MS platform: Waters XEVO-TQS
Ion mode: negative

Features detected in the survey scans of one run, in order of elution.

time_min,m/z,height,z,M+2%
0.14,60.610,4.3e6,-,-
0.17,60.546,5.3e6,-,-
0.17,325.911,1.7e6,-,-
0.17,97.242,1.0e6,-,-
0.24,146.553,1.8e6,-,-
0.24,234.602,7.7e5,-,-
0.27,233.066,1.1e6,-,-
0.34,297.034,1.3e6,-,-
0.37,324.566,1.2e6,-,-
0.41,297.098,1.8e6,-,-
0.41,116.903,1.6e6,-,-
0.41,314.258,1.5e6,-,-
0.41,116.967,1.4e6,-,-
0.44,296.970,1.3e6,-,-
0.44,234.666,1.0e6,-,-
0.51,172.424,1.4e6,-,-
0.51,219.490,1.2e6,-,-
0.51,297.546,1.2e6,-,-
0.51,272.958,9.6e5,-,-
0.54,154.942,1.8e6,-,-
0.54,313.745,1.5e6,-,-
0.54,233.258,1.3e6,-,-
0.58,190.995,1.4e6,-,-
0.58,190.931,1.3e6,-,-
0.58,191.315,1.2e6,-,-
0.58,117.095,1.1e6,-,-
0.58,312.465,1.0e6,-,-
0.61,116.839,1.1e6,-,-
0.61,296.713,1.1e6,-,-
0.61,240.878,1.1e6,-,-
0.61,96.666,9.3e5,-,-
0.65,194.773,2.0e6,-,-
0.65,146.617,1.6e6,-,-
0.65,194.837,1.5e6,-,-
0.65,195.093,1.5e6,-,-
0.65,255.669,1.4e6,-,-
0.65,297.034,1.3e6,-,-
0.68,255.285,4.7e6,-,-
0.68,147.130,1.4e6,-,-
0.68,60.354,1.1e6,-,-
0.68,237.164,9.6e5,-,-
0.68,190.739,8.0e5,-,-
0.71,154.622,1.2e6,-,-
0.71,154.814,9.2e5,-,-
0.71,296.649,7.6e5,-,-
0.75,218.850,1.7e6,-,-
0.75,297.354,1.6e6,-,-
0.75,313.809,1.4e6,-,-
0.75,154.878,1.3e6,-,-
0.75,195.157,1.2e6,-,-
0.75,163.267,1.1e6,-,-
0.78,283.075,1.7e6,-,-
0.78,147.194,1.4e6,-,-
0.78,190.611,8.8e5,-,-
0.82,147.258,1.4e6,-,-
0.82,326.423,9.7e5,-,-
0.82,191.059,8.6e5,-,-
0.85,314.066,1.3e6,-,-
0.85,173.385,1.2e6,-,-
0.85,339.741,1.2e6,-,-
0.85,219.554,9.9e5,-,-
0.88,136.051,2.0e6,-,-
0.88,339.677,1.7e6,-,-
0.88,213.471,1.1e6,-,-
0.88,155.262,9.7e5,-,-
0.88,96.730,9.7e5,-,-
0.88,203.482,9.6e5,-,-
0.88,326.359,8.0e5,-,-
0.92,282.755,1.8e6,-,-
0.92,190.675,1.8e6,-,-
0.92,240.814,1.1e6,-,-
0.95,195.029,1.9e6,-,-
0.95,155.198,1.1e6,-,-
0.95,97.242,9.3e5,-,-
0.95,313.425,8.9e5,-,-
0.95,134.962,6.5e5,-,-
0.99,325.783,2.3e6,-,-
0.99,325.719,1.8e6,-,-
0.99,219.362,1.8e6,-,-
0.99,311.825,1.2e6,-,-
0.99,325.911,9.0e5,-,-
1.02,96.922,1.8e6,-,-
1.02,172.424,1.3e6,-,-
1.02,95.385,1.2e6,-,-
1.05,97.050,2.0e6,-,-
1.05,96.602,1.3e6,-,-
1.09,338.973,2.7e6,-,-
1.09,339.549,1.4e6,-,-
1.12,314.002,2.3e6,-,-
1.12,283.651,1.7e6,-,-
1.12,163.139,1.6e6,-,-
1.12,236.267,8.6e5,-,-
1.16,296.970,3.1e6,-,-
1.16,314.130,2.1e6,-,-
1.16,218.658,1.7e6,-,-
1.19,134.450,2.0e6,-,-
1.19,283.587,1.4e6,-,-
1.19,326.103,1.1e6,-,-
1.19,114.790,9.6e5,-,-
1.22,312.401,1.5e6,-,-
1.26,338.781,1.7e6,-,-
1.26,96.794,1.6e6,-,-
1.26,96.666,1.2e6,-,-
1.29,282.819,2.0e6,-,-
1.29,339.613,1.5e6,-,-
1.29,117.159,1.3e6,-,-
1.33,339.037,2.3e6,-,-
1.33,254.709,1.9e6,-,-
1.33,173.385,1.9e6,-,-
1.33,146.617,1.3e6,-,-
1.33,312.849,1.3e6,-,-
1.36,135.282,1.2e6,-,-
1.39,147.130,2.1e6,-,-
1.39,161.986,1.9e6,-,-
1.39,132.721,1.6e6,-,-
1.39,60.418,1.4e6,-,-
1.39,313.745,1.4e6,-,-
1.43,161.602,2.5e6,-,-
1.43,236.844,1.6e6,-,-
1.43,334.939,1.4e6,-,-
1.43,313.681,1.2e6,-,-
1.43,175.050,1.0e6,-,-
1.46,219.170,2.3e6,-,-
1.46,218.722,2.0e6,-,-
1.46,194.837,1.2e6,-,-
1.50,159.489,2.5e6,-,-
1.50,134.962,2.4e6,-,-
1.50,231.145,1.7e6,-,-
1.50,161.922,1.7e6,-,-
1.50,223.461,1.6e6,-,-
1.50,282.755,1.3e6,-,-
1.53,214.752,3.7e6,-,-
1.53,311.568,2.0e6,-,-
1.53,237.100,1.9e6,-,-
1.53,283.395,1.8e6,-,-
1.53,190.931,1.8e6,-,-
1.53,332.890,1.5e6,-,-
1.53,314.386,1.3e6,-,-
1.53,218.786,1.3e6,-,-
1.56,218.850,2.4e6,-,-
1.56,132.849,2.3e6,-,-
1.56,292.551,2.1e6,-,-
1.60,230.953,1.8e6,-,-
1.60,236.716,1.6e6,-,-
1.60,125.676,1.5e6,-,-
1.63,208.156,3.6e6,-,-
1.63,230.760,2.5e6,-,-
1.63,283.459,2.2e6,-,-
1.63,315.026,1.3e6,-,-
1.67,160.001,3.6e6,-,-
1.67,230.888,3.3e6,-,-
1.67,221.796,2.1e6,-,-
1.67,325.911,1.7e6,-,-
1.67,125.933,1.4e6,-,-
1.67,233.514,1.1e6,-,-
1.70,206.363,2.8e6,-,-
1.70,230.632,2.7e6,-,-
1.70,234.218,2.0e6,-,-
1.70,135.154,1.8e6,-,-
1.70,116.647,1.7e6,-,-
1.70,133.169,1.7e6,-,-
1.70,233.962,1.5e6,-,-
1.73,61.251,8.0e6,-,-
1.73,94.745,5.8e6,-,-
1.73,232.745,5.7e6,-,-
1.73,324.951,5.4e6,-,-
1.73,325.015,5.3e6,-,-
1.73,325.527,5.1e6,-,-
1.73,232.553,5.0e6,-,-
1.73,60.482,4.2e6,-,-
1.73,233.066,4.1e6,-,-
1.73,207.644,3.8e6,-,-
1.73,94.489,3.4e6,-,-
1.73,135.026,3.1e6,-,-
1.73,159.873,3.1e6,-,-
1.73,161.794,3.0e6,-,-
1.73,163.267,3.0e6,-,-
1.73,235.179,2.8e6,-,-
1.73,338.781,2.5e6,-,-
1.73,134.386,2.5e6,-,-
1.73,160.193,2.3e6,-,-
1.73,116.775,2.1e6,-,-
1.73,313.617,2.0e6,-,-
1.73,207.324,1.8e6,-,-
1.73,326.231,1.7e6,-,-
1.77,62.019,9.7e6,-,-
1.77,203.930,9.1e6,-,-
1.77,206.043,8.4e6,-,-
1.77,60.610,6.2e6,-,-
1.77,62.275,5.9e6,-,-
1.77,60.546,5.4e6,-,-
1.77,206.235,5.3e6,-,-
1.77,134.834,4.2e6,-,-
1.77,234.410,3.7e6,-,-
1.77,206.299,3.5e6,-,-
1.77,173.321,3.0e6,-,-
1.77,114.918,2.9e6,-,-
1.77,219.042,2.8e6,-,-
1.77,123.819,2.4e6,-,-
1.77,283.075,2.4e6,-,-
